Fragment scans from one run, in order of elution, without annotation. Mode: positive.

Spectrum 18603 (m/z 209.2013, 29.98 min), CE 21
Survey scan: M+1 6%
strong (>30%): 209.2012
medium (5-30%): 202.0778
weak (<5%): 128.1542 144.0140 149.0231 169.9010 177.1280

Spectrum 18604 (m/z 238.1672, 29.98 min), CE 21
strong (>30%): 238.1670
medium (5-30%): 55.9428 67.0396 73.9009 131.0853 132.0886 152.1761 202.0778 203.0849
weak (<5%): 50.8975 128.1369

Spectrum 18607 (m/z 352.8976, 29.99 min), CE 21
strong (>30%): 202.0777
medium (5-30%): 74.8971 88.0053 89.8707 94.0933 101.1297

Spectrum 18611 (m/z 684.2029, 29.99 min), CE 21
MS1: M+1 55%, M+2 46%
strong (>30%): 429.0883 684.2027
medium (5-30%): 73.0469 221.0842 239.0943 341.0184 355.0707 359.0285
weak (<5%): 78.9330 225.0430 281.0535 341.1356 407.3712

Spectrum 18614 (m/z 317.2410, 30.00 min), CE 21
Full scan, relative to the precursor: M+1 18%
strong (>30%): 56.0474 102.1279 239.0720

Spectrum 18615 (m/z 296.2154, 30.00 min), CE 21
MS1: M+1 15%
strong (>30%): 207.1857 296.2155
medium (5-30%): 90.9768 125.1073 193.7792

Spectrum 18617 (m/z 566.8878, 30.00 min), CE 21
strong (>30%): 84.8866 129.1442 150.1571 160.1475 518.5983

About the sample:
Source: Homo sapiens; human cytomegalovirus
Instrument: Thermo Orbitrap Exploris 240
Strain: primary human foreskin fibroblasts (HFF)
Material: cultured primary fibroblast cells
Time: 72 hours post infection
Treatment: HCMV infection with vehicle (water)
Method: positive mode, reversed phase C18
Run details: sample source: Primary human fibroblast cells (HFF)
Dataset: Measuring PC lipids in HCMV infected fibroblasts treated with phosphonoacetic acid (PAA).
